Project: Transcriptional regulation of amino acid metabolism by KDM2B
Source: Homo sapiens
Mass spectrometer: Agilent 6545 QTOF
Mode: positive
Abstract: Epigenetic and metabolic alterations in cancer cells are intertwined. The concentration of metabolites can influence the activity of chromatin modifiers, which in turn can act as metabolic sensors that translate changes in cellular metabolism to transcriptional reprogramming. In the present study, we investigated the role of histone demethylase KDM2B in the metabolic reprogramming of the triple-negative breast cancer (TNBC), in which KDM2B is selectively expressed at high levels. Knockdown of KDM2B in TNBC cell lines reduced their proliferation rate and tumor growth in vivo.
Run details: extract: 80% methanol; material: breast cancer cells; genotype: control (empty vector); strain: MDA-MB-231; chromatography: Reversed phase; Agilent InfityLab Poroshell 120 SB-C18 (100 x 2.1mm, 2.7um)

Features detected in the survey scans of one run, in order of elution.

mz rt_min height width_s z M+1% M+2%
329.2098 16.66 2.5e5 4 - - -
293.1736 16.66 1.6e5 10 - - -
325.3202 16.67 4.8e5 4 1 21 -
418.3155 16.67 1.9e5 6 - - -
660.4871 16.67 1.9e5 4 1 43 -
131.9611 16.67 1.8e5 37 - - -
328.2140 16.68 2.5e5 6 - - -
221.1892 16.68 2.2e5 43 - - -
374.3621 16.71 1.8e5 4 - - -
131.9751 16.71 1.5e5 6 - - -
319.1557 16.72 1.6e5 4 - - -
227.1998 16.73 1.8e5 6 - - -
288.2529 16.74 1.2e6 4 1 18 -
253.2157 16.74 9.4e5 5 1 15 -
225.2207 16.74 5.7e5 4 - - -
494.3229 16.74 4.3e5 10 1 31 -
327.3357 16.74 4.2e5 4 - - -
293.2080 16.74 2.8e5 4 - - -
342.2995 16.74 1.8e5 6 - - -
316.2835 16.75 1.2e6 5 - - -
396.2404 16.75 1.0e6 4 1 21 -
199.1799 16.75 7.4e5 161 - - -
314.2681 16.75 6.1e5 5 - - -
186.9812 16.75 2.9e5 210 - - -
370.3311 16.75 2.4e5 6 - - -
379.2145 16.75 2.2e5 4 - - -
255.2312 16.76 1.3e6 5 1 14 -
273.2418 16.76 1.8e5 3 - - -
223.2051 16.78 3.3e5 7 - - -
317.2684 16.78 3.0e5 4 - - -
430.4066 16.78 1.6e5 27 - - -
361.3122 16.80 1.8e5 21 - - -
272.2575 16.81 4.0e5 5 - - -
298.2731 16.81 2.7e5 5 - - -
310.9134 16.81 2.5e5 124 - - -
339.2063 16.82 6.7e5 4 1 18 -
430.3875 16.82 3.5e5 3 - - -
400.3777 16.86 2.8e5 4 - - -
300.2887 16.86 2.3e5 6 - - -
716.4361 16.86 1.8e5 8 1 52 -
293.1738 16.86 1.6e5 12 - - -
383.1394 16.87 1.2e6 4 1 26 -
372.3456 16.87 7.3e5 4 1 34 -
400.1669 16.87 4.2e5 4 1 30 -
367.3668 16.87 3.8e5 6 1 27 -
428.1980 16.87 2.9e5 3 1 34 -
480.1566 16.87 2.0e5 6 1 33 -
281.2580 16.88 1.3e6 10 1 17 -
330.2634 16.88 2.0e5 17 - - -
288.1950 16.89 2.2e5 6 - - -
261.2419 16.89 2.1e5 4 - - -
388.3926 16.90 1.3e6 4 1 29 -
353.3513 16.90 1.2e6 10 1 21 -
371.1000 16.90 2.1e5 57 - - -
278.2679 16.90 1.9e5 4 - - -
90.0553 16.92 2.1e5 11 - - -
414.3572 16.92 1.8e5 3 - - -
708.5961 16.92 1.5e5 16 - - -
197.0100 16.93 1.1e6 198 - - -
173.0283 16.93 1.9e5 5 - - -
454.4427 16.94 3.0e5 17 - - -
322.2948 16.94 2.0e5 3 - - -
174.9877 16.94 1.8e5 17 - - -
494.3221 16.96 4.5e5 9 - - -
381.3825 16.96 4.1e5 14 1 25 -
345.3183 16.96 3.8e5 8 - - -
177.9801 16.97 6.9e5 268 - - -
326.2684 16.97 6.3e5 6 1 24 -
502.2923 16.97 5.0e5 3 1 34 -
416.3907 16.97 4.7e5 42 1 35 -
157.1332 16.97 3.9e5 321 - - -
458.3264 16.97 3.0e5 4 1 24 -
395.3983 16.97 2.6e5 16 1 36 -
397.4139 16.97 2.4e5 13 - - -
183.1010 16.97 2.0e5 174 - - -
343.2827 16.97 2.0e5 5 - - -
227.2109 16.97 1.9e5 84 - - -
636.5921 16.99 7.4e5 7 1 41 -
311.2936 16.99 6.5e5 5 - - -
425.4089 16.99 6.4e5 12 1 33 -
366.3208 16.99 5.8e5 4 - - -
328.3200 16.99 4.4e5 6 - - -
302.2679 16.99 3.7e5 7 - - -
184.9852 16.99 3.4e5 231 - - -
163.1325 16.99 2.2e5 66 - - -
385.2030 16.99 1.7e5 6 - - -
394.2581 16.99 1.6e5 5 - - -
278.8875 16.99 1.6e5 110 - - -
369.3826 17.00 6.1e5 13 - - -
438.2661 17.00 6.0e5 11 1 27 -
330.2993 17.00 2.7e5 5 - - -
372.2399 17.00 2.0e5 5 - - -
143.9585 17.00 2.0e5 361 - - -
410.3469 17.01 7.9e5 4 - - -
532.4392 17.01 3.3e5 49 - - -
117.1022 17.01 2.2e5 7 - - -
586.3981 17.01 2.0e5 29 1 47 -
323.2552 17.01 2.0e5 9 - - -
286.2448 17.01 1.9e5 7 - - -
420.1532 17.01 1.8e5 11 - - -
398.3736 17.01 1.7e5 14 - - -
288.2523 17.02 1.6e6 4 1 22 -
253.2153 17.02 1.1e6 4 1 17 -
544.3389 17.02 4.5e5 4 1 27 -
324.2521 17.02 3.4e5 4 - - -
293.2081 17.02 3.3e5 3 - - -
438.4118 17.02 2.6e5 24 - - -
272.2573 17.03 4.8e5 6 - - -
298.2732 17.03 4.7e5 4 - - -
370.2944 17.03 4.5e5 6 - - -
185.1643 17.03 2.5e5 237 - - -
586.5469 17.03 1.9e5 13 - - -
454.3727 17.04 6.6e5 3 1 24 -
498.3993 17.07 6.7e5 5 1 29 -
700.5038 17.07 5.5e5 3 1 50 -
385.1526 17.07 2.3e5 3 - - -
90.0916 17.07 2.2e5 26 - - -
380.1969 17.08 1.3e6 4 - - -
436.2605 17.08 1.1e6 3 1 23 -
542.4240 17.08 6.3e5 4 1 28 -
414.3202 17.08 3.5e5 6 1 30 -
402.3754 17.08 3.4e5 48 1 30 -
334.2943 17.08 2.9e5 9 1 28 -
283.0719 17.08 2.7e5 4 - - -
265.2517 17.08 2.6e5 15 - - -
318.2993 17.09 1.3e6 18 1 21 -
422.2890 17.09 1.2e6 4 1 24 -
405.2621 17.09 4.6e5 4 1 25 -
158.0123 17.09 2.5e5 5 - - -
586.4520 17.10 7.8e5 4 1 28 -
647.6447 17.10 4.7e5 6 1 49 -
368.3151 17.10 4.0e5 6 - - -
301.2728 17.10 2.3e5 10 - - -
962.6344 17.10 2.1e5 11 1 65 28
346.3307 17.10 1.9e5 13 - - -
381.2960 17.11 9.0e5 8 1 28 -
630.4780 17.11 5.6e5 4 1 31 -
458.3471 17.11 3.9e5 6 1 27 -
407.2776 17.11 3.8e5 4 - - -
404.3717 17.11 3.7e5 8 - - -
459.2396 17.11 2.7e5 7 - - -
424.3050 17.11 2.2e5 5 - - -
674.5039 17.12 2.2e5 6 - - -
315.2521 17.14 2.6e5 3 - - -
131.9749 17.14 1.9e5 5 - - -
341.3039 17.15 1.0e6 9 1 20 -
358.3307 17.15 2.2e5 16 - - -
172.9875 17.15 2.0e5 19 - - -
330.2090 17.16 8.4e5 19 - - -
295.2738 17.16 5.5e5 15 - - -
326.3048 17.16 4.9e5 7 - - -
546.3992 17.16 3.4e5 7 - - -
158.0122 17.17 2.6e5 15 - - -
502.3161 17.18 8.2e5 3 1 32 -
320.2791 17.18 6.4e5 4 - - -
590.4256 17.18 3.7e5 6 1 38 -
274.2729 17.18 3.1e5 107 1 18 -
485.2892 17.18 2.0e5 3 - - -
530.3468 17.18 1.8e5 3 - - -
303.2520 17.19 5.9e5 4 - - -
332.3299 17.19 5.0e5 98 - - -
493.4075 17.19 3.7e5 47 - - -
208.0108 17.19 3.2e5 194 - - -
634.4520 17.19 3.0e5 6 1 48 -
678.4781 17.19 2.4e5 6 1 36 -
416.2663 17.19 2.3e5 5 - - -
468.4579 17.19 2.2e5 23 - - -
544.3397 17.19 2.0e5 5 - - -
348.3097 17.19 1.7e5 51 - - -
335.1643 17.19 1.6e5 11 - - -
250.0855 17.21 1.3e6 3 - - -
407.2673 17.21 7.6e5 3 1 37 -
362.2104 17.21 6.7e5 3 - - -
281.2580 17.21 6.0e5 4 - - -
336.3095 17.21 2.1e5 10 - - -
435.2994 17.21 1.9e5 3 - - -
232.0749 17.21 1.7e5 4 - - -
722.5035 17.21 1.6e5 7 - - -
600.4123 17.23 1.9e5 18 - - -
492.4042 17.24 1.1e6 49 - - -
399.3575 17.24 6.7e5 5 1 27 -
90.0917 17.26 1.9e5 4 - - -
422.2887 17.28 6.0e5 6 1 27 -
424.3624 17.28 5.1e5 10 - - -
367.1315 17.28 4.0e5 5 1 29 -
127.1115 17.28 3.2e5 4 - - -
430.4065 17.28 2.9e5 30 - - -
456.3315 17.28 1.6e5 4 - - -
469.3923 17.29 1.6e5 7 - - -
321.2390 17.30 1.9e5 5 - - -
282.2500 17.30 1.6e5 4 - - -
275.1634 17.30 1.6e5 17 - - -
380.3357 17.31 3.9e5 6 - - -
496.3395 17.32 1.1e6 5 1 31 9
440.2663 17.32 2.6e5 7 - - -
503.1474 17.33 1.6e5 6 - - -
272.2572 17.36 5.1e5 6 - - -
688.5207 17.37 1.0e6 8 - - -
468.3884 17.37 6.2e5 8 - - -
732.5456 17.37 5.7e5 9 1 41 -
290.2679 17.37 5.1e5 5 - - -
381.3824 17.37 4.8e5 10 1 29 -
357.2991 17.37 1.6e5 5 - - -
346.2940 17.37 1.6e5 6 - - -
512.4150 17.38 8.4e5 9 1 30 -
181.0491 17.38 7.6e5 8 - - -
389.2677 17.38 2.2e5 6 - - -
398.3619 17.38 2.0e5 11 - - -
500.3362 17.38 1.6e5 4 - - -
127.0724 17.38 1.6e5 6 - - -
556.4416 17.39 1.2e6 9 1 31 -
413.2654 17.39 3.1e5 6 - - -
90.0916 17.39 2.1e5 13 - - -
600.4679 17.40 1.5e6 9 1 32 7
255.2312 17.40 1.1e6 5 1 16 -
275.2568 17.40 6.2e5 4 1 18 -
292.2841 17.40 5.9e5 4 - - -
237.2205 17.40 2.5e5 14 - - -
583.4399 17.40 1.6e5 8 - - -
644.4943 17.42 1.6e6 8 1 38 -
776.5728 17.42 2.4e5 9 1 54 -
627.4669 17.42 2.0e5 8 1 39 -
689.5245 17.43 4.2e5 8 - - -
371.3697 17.43 3.5e5 19 - - -
289.2519 17.43 1.7e5 3 - - -
316.2837 17.44 1.4e6 5 1 19 -
281.2467 17.44 7.9e5 6 - - -
269.2466 17.44 7.1e5 5 1 19 -
422.2889 17.44 4.6e5 4 1 22 -
287.2576 17.44 1.9e5 4 - - -
319.2840 17.44 1.9e5 3 - - -
263.2365 17.45 3.3e5 4 - - -
405.2626 17.45 2.4e5 3 - - -
417.3348 17.45 2.2e5 7 - - -
321.2393 17.45 2.1e5 5 - - -
380.3357 17.46 5.3e5 4 1 27 -
302.2680 17.47 2.5e5 5 - - -
301.2732 17.47 1.8e5 3 - - -
751.5612 17.47 1.6e5 17 - - -
424.3624 17.49 6.1e5 3 - - -
764.5728 17.49 4.2e5 22 - - -
286.2731 17.49 3.3e5 5 - - -
348.2735 17.49 2.9e5 4 - - -
360.3612 17.49 2.3e5 55 - - -
710.5177 17.49 2.2e5 19 - - -
335.2531 17.49 1.7e5 6 - - -
123.0552 17.50 3.8e5 6 - - -
685.4341 17.50 1.8e5 18 1 51 -
414.2990 17.51 9.4e5 4 1 27 -
472.4528 17.51 4.8e5 89 - - -
323.2563 17.51 1.9e5 6 - - -
452.3361 17.51 1.8e5 6 - - -
386.3616 17.52 8.7e5 12 - - -
389.2679 17.52 5.0e5 4 1 28 -
554.1742 17.52 3.3e5 5 1 46 38
520.4354 17.52 2.9e5 40 - - -
765.5761 17.52 2.3e5 27 - - -
407.2786 17.52 1.5e5 3 - - -
736.5420 17.53 8.7e5 25 1 55 14
387.3647 17.53 6.0e5 61 - - -
340.3199 17.53 4.6e5 3 - - -
548.4866 17.53 2.4e5 33 - - -
172.9875 17.53 1.8e5 22 - - -
522.3541 17.54 8.9e5 5 1 27 -
534.4343 17.54 7.4e5 16 1 38 11
280.2629 17.54 4.9e5 4 - - -
416.3725 17.54 2.9e5 8 - - -
750.5565 17.54 2.8e5 24 - - -
357.3102 17.54 2.3e5 3 - - -
325.3092 17.54 1.7e5 7 - - -
342.3356 17.54 1.6e5 8 - - -
371.3152 17.55 9.5e5 6 1 26 -
388.3408 17.55 6.1e5 7 - - -
315.3070 17.55 1.9e5 23 - - -
448.3488 17.57 4.5e5 70 - - -
130.9874 17.57 3.6e5 204 - - -
414.4111 17.58 3.5e5 32 - - -
397.3776 17.58 2.1e5 6 - - -
315.2520 17.59 3.3e5 3 - - -
422.3238 17.59 1.6e5 15 - - -
121.9871 17.61 3.5e5 219 - - -
275.1635 17.61 2.0e5 21 - - -
314.2682 17.62 5.5e5 5 - - -
334.2947 17.62 3.8e5 5 - - -
317.2680 17.62 2.6e5 3 - - -
312.3247 17.62 1.5e5 72 - - -
421.3214 17.64 1.0e6 45 - - -
368.4243 17.64 7.1e5 4 1 26 -
441.2967 17.64 4.7e5 44 1 31 -
344.3146 17.64 3.2e5 7 - - -
301.2733 17.64 1.7e5 4 - - -
313.2732 17.65 9.3e5 5 - - -
316.2832 17.65 8.9e5 7 - - -
255.2313 17.65 6.5e5 6 - - -
253.2521 17.65 1.9e5 6 - - -
473.4562 17.65 1.7e5 79 - - -
321.2392 17.65 1.7e5 7 - - -
298.2731 17.65 1.6e5 5 - - -
272.2572 17.66 6.3e5 4 - - -
377.2276 17.66 2.2e5 3 - - -
480.3072 17.67 2.1e5 5 - - -
327.2993 17.68 4.5e5 4 - - -
348.2736 17.68 2.2e5 6 - - -
465.3765 17.69 1.1e6 47 1 18 -
251.0458 17.69 4.5e5 10 - - -
306.2989 17.69 1.8e5 14 - - -
786.5984 17.69 1.8e5 63 - - -
408.2287 17.69 1.8e5 10 - - -
384.3450 17.71 1.8e5 4 - - -
430.3872 17.71 1.7e5 5 - - -
173.0282 17.73 1.7e5 10 - - -
300.2888 17.74 5.4e5 6 1 22 -
598.4597 17.74 1.9e5 10 - - -
350.3259 17.75 4.8e5 11 1 22 -
641.4831 17.75 3.4e5 10 - - -
539.5418 17.76 1.0e6 24 1 16 -
582.5921 17.76 1.0e6 22 - - -
702.5339 17.76 9.3e5 10 1 39 8
394.3520 17.76 7.8e5 11 1 28 -
746.5603 17.76 4.2e5 10 1 46 -
756.6341 17.76 3.2e5 49 - - -
381.3825 17.76 3.1e5 6 - - -
377.3250 17.76 2.3e5 8 - - -
269.2581 17.76 2.3e5 6 - - -
293.1736 17.76 1.8e5 63 - - -
685.5074 17.76 1.7e5 9 - - -
249.2204 17.76 1.7e5 5 - - -
348.3104 17.76 1.6e5 3 - - -
744.7064 17.76 1.6e5 58 - - -
391.2018 17.77 8.1e5 7 1 28 -
367.3350 17.77 6.6e5 6 1 28 -
346.2939 17.77 3.5e5 11 - - -
462.3407 17.77 1.6e5 6 - - -
403.3508 17.77 1.5e5 6 - - -
438.3772 17.79 1.3e6 10 1 27 -
492.3232 17.79 1.1e6 8 - - -
309.2890 17.79 7.0e5 10 - - -
200.1637 17.80 9.0e5 5 - - -
390.3113 17.80 2.2e5 5 - - -
286.2731 17.80 1.6e5 6 - - -
251.2364 17.81 3.6e5 5 - - -
327.2882 17.81 1.7e5 9 - - -
258.2786 17.82 3.8e5 110 - - -
493.3253 17.82 3.4e5 7 - - -
568.4990 17.82 3.4e5 43 - - -
458.4379 17.82 2.3e5 67 - - -
417.2987 17.82 2.0e5 26 - - -
172.9874 17.82 1.8e5 13 - - -
311.2935 17.82 1.6e5 17 - - -
497.2772 17.82 1.6e5 13 - - -
457.4619 17.83 1.3e6 28 - - -
116.1433 17.83 9.5e5 90 - - -
553.4291 17.83 5.8e5 10 1 28 -
597.4549 17.83 4.8e5 10 - - -
583.5960 17.83 3.9e5 22 - - -
385.3481 17.83 3.8e5 69 - - -
520.3532 17.83 3.8e5 12 1 37 -
348.2735 17.83 3.3e5 3 - - -
375.3097 17.83 3.3e5 3 - - -
548.3858 17.83 3.3e5 10 - - -
981.7974 17.83 1.8e5 43 - - -
667.5343 17.83 1.8e5 59 - - -
564.3968 17.83 1.7e5 7 - - -
372.3731 17.83 1.6e5 47 - - -
522.3515 17.84 1.4e6 11 1 35 8
509.3185 17.84 5.0e5 5 - - -
790.5882 17.84 2.2e5 9 - - -
499.2733 17.84 1.6e5 8 - - -
220.1818 17.84 1.6e5 63 - - -
550.3798 17.86 5.4e5 8 1 54 -
734.6325 17.86 2.2e5 45 - - -
578.4122 17.86 1.9e5 8 - - -
328.2833 17.86 1.8e5 3 - - -
579.5810 17.86 1.6e5 35 - - -
301.3203 17.87 3.9e5 3 - - -
586.3981 17.87 3.3e5 80 - - -
599.5236 17.87 3.1e5 54 - - -
471.4779 17.87 2.9e5 33 - - -
173.0283 17.87 1.7e5 13 - - -
392.2868 17.87 1.6e5 26 - - -
509.5040 17.88 1.0e6 14 1 32 -
313.2730 17.88 1.0e6 8 - - -
600.4123 17.88 3.3e5 57 - - -
330.2990 17.88 3.1e5 10 - - -
611.6257 17.88 2.8e5 33 - - -
269.2466 17.88 2.6e5 11 - - -
469.4620 17.88 2.2e5 30 - - -
333.2432 17.88 1.8e5 13 - - -
757.6366 17.88 1.6e5 57 - - -
510.3221 17.88 1.6e5 6 - - -
315.3065 17.89 3.0e5 47 - - -
710.5960 17.89 1.7e5 40 - - -
399.3463 17.89 1.7e5 42 - - -
90.0552 17.89 1.6e5 4 - - -
358.3309 17.89 1.5e5 15 - - -
299.2574 17.90 1.5e6 5 - - -
442.4419 17.90 1.3e6 51 1 32 -
316.2836 17.90 1.1e6 5 1 21 -
344.2250 17.90 6.8e5 14 1 23 -
281.2466 17.90 6.3e5 6 - - -
